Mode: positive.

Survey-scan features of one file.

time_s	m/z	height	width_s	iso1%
289	373.124	6.6e1	2	-
289	905.145	1.6e2	2	42
289	415.976	9.1e1	4	-
289	731.090	8.0e1	3	-
289	477.030	6.8e1	5	-
289	529.126	5.4e1	3	-
289	900.135	4.6e1	3	-
290	379.040	1.7e2	3	-
290	603.068	1.2e2	3	-
290	734.079	1.1e2	4	-
290	226.080	1.1e2	5	-
290	621.072	1.0e2	3	-
290	371.024	7.2e1	5	-
290	769.081	6.0e1	4	-
290	609.183	5.3e1	5	-
290	357.007	4.9e1	3	-
290	176.044	4.1e1	4	-
290	395.033	1.9e2	5	-
290	207.411	1.8e2	2	-
290	207.983	1.5e2	2	-
290	436.023	1.4e2	4	-
290	398.020	1.1e2	3	-
290	373.075	1.1e2	3	-
290	748.099	1.0e2	3	-
290	392.037	9.5e1	4	-
290	325.051	8.3e1	5	-
290	207.688	7.8e1	2	-
290	1074.160	7.7e1	3	-
290	776.086	7.5e1	3	61
290	619.074	5.7e1	2	-
290	679.130	4.2e1	3	-
290	229.972	4.1e1	5	-
290	387.042	3.9e1	4	-
291	233.970	1.5e2	8	-
291	322.211	1.4e2	4	-
291	435.021	4.4e1	4	-
291	825.311	8.2e1	3	57
291	530.246	5.9e1	4	-
291	625.160	4.5e1	7	-
292	763.157	6.9e1	4	-
292	365.167	1.8e2	3	-
292	423.077	6.7e1	3	-
292	297.083	4.5e1	3	-
293	147.933	5.8e1	11	-
293	303.049	4.1e1	3	-
294	186.968	8.2e1	4	-
294	379.041	1.6e2	3	19
294	358.108	1.4e2	3	-
294	561.158	5.2e1	4	-
295	436.015	1.9e2	4	-
295	735.084	1.7e2	3	-
295	435.025	1.5e2	5	-
295	531.025	1.1e2	3	-
295	339.064	1.1e2	4	-
295	401.001	9.8e1	5	-
295	431.028	8.8e1	3	-
295	437.011	6.4e1	3	-
295	182.966	4.6e1	3	-
295	690.193	9.4e1	2	-
296	578.030	1.1e2	3	-
296	746.109	9.0e1	2	-
296	749.079	4.1e1	3	-
296	572.028	1.1e2	3	-
296	277.960	8.2e1	4	-
296	751.068	8.1e1	3	-
296	318.961	6.0e1	3	-
296	355.063	5.4e1	3	-
296	269.927	4.9e1	4	-
296	191.083	4.9e1	3	-
296	184.046	4.5e1	3	-
297	161.952	2.0e2	3	-
297	119.053	1.8e2	4	-
297	456.987	1.6e2	3	-
297	200.017	1.6e2	3	-
297	234.965	1.2e2	3	-
297	458.981	1.1e2	3	-
297	137.991	8.2e1	4	-
297	237.964	6.3e1	4	-
297	585.059	6.0e1	4	-
297	146.997	5.8e1	4	-
297	118.070	5.3e1	3	-
297	204.990	4.7e1	2	-
297	251.964	4.1e1	3	-
298	285.933	5.1e1	5	-
298	178.987	4.0e1	11	-
298	366.992	6.0e1	4	-
298	637.291	4.2e1	5	-
299	1063.419	5.7e1	3	-
299	898.358	1.9e2	3	49
299	287.053	1.6e2	3	18
299	559.660	1.4e2	3	50
299	477.634	6.4e1	3	-
299	193.045	4.5e1	4	-
300	558.659	2.0e2	4	64
300	544.263	1.9e2	3	45
300	543.204	5.4e1	4	-
300	448.231	8.6e1	2	-
300	469.125	4.0e1	3	-
301	182.962	6.5e1	56	19
302	563.068	7.7e1	6	47
302	595.161	4.9e1	11	-
302	546.051	1.7e2	3	-
302	475.107	1.3e2	4	-
302	145.954	1.1e2	182	-
302	548.048	7.8e1	4	-
302	457.132	5.6e1	4	-
302	809.072	5.0e1	2	-
302	331.130	4.6e1	5	-
302	433.112	4.0e1	7	-
303	397.994	7.0e1	4	-
304	515.065	1.6e2	4	-
304	176.109	1.2e2	3	-
304	539.233	4.5e1	6	-
305	147.936	7.1e1	11	-
305	142.990	5.1e1	44	-
306	350.118	9.5e1	5	-
306	423.205	4.7e1	2	-
306	160.041	4.2e1	2	-
306	801.226	7.4e1	3	-
307	141.958	9.0e1	78	-
307	393.066	4.3e1	2	-
309	114.961	5.7e1	19	-
310	186.970	1.2e2	14	-
310	651.265	1.1e2	4	52
310	147.934	7.4e1	5	-
311	736.304	1.0e2	4	36
311	579.174	5.5e1	11	-
311	177.052	5.2e1	7	-
311	292.013	4.9e1	5	-
311	1146.407	4.8e1	5	-
311	250.983	4.1e1	2	-
312	734.283	6.4e1	6	-
312	539.226	6.0e1	3	-
312	1146.419	3.9e1	7	-
313	149.932	6.4e1	72	-
314	186.979	7.7e1	7	21
314	139.988	6.7e1	49	-
314	617.262	4.8e1	5	-
315	297.089	3.9e1	5	-
315	475.113	5.1e1	4	-
316	487.118	1.3e2	2	48
316	339.070	8.1e1	3	-
316	207.063	5.3e1	6	-
316	537.109	4.5e1	7	-
316	593.082	4.3e1	4	-
316	601.267	3.9e1	10	-
317	427.051	1.1e2	3	-
317	429.050	5.5e1	4	-
318	839.332	1.5e2	4	-
318	186.974	1.0e2	4	-
318	700.266	7.7e1	3	-
318	823.338	8.6e1	3	42
318	665.273	6.8e1	3	-
319	177.052	4.8e1	16	-
320	734.288	4.6e1	8	-
321	178.988	4.5e1	5	-
321	121.100	4.4e1	3	-
322	465.097	8.8e1	4	-
322	207.064	7.2e1	6	25
322	615.166	5.4e1	4	-
322	443.059	5.3e1	3	-
323	159.065	1.4e2	3	-
323	736.303	1.2e2	6	64
323	114.958	4.5e1	4	-
323	692.318	1.1e2	5	41
323	477.634	4.7e1	5	-
325	868.343	4.5e1	5	-
325	140.993	9.3e1	8	-
325	175.147	5.2e1	4	-
326	114.962	3.9e1	2	-
328	207.140	1.1e2	3	-
328	139.985	7.3e1	6	-
328	225.148	5.6e1	3	-
328	287.053	1.0e2	3	-
328	433.107	5.5e1	6	-
328	432.106	5.1e1	2	-
329	434.104	5.0e1	3	-
330	633.259	4.2e1	4	-
331	146.064	5.5e1	3	-
331	389.599	1.4e2	4	53
331	736.275	1.0e2	3	58
331	754.284	9.2e1	3	41
331	130.065	8.2e1	4	-
331	744.271	8.0e1	3	-
331	390.605	7.6e1	4	-
331	770.274	5.1e1	4	-
331	381.021	5.0e1	3	-
332	193.048	1.4e2	4	-
332	390.596	8.4e1	4	39
332	186.982	6.1e1	4	-
332	317.060	9.6e1	3	-
332	209.152	5.4e1	3	-
332	114.960	4.4e1	5	-
333	186.969	9.6e1	7	-
334	633.249	6.3e1	5	39
334	119.957	4.1e1	7	-
336	140.993	1.0e2	15	-
338	601.261	1.5e2	4	46
338	224.108	7.6e1	4	-
338	304.048	7.1e1	2	-
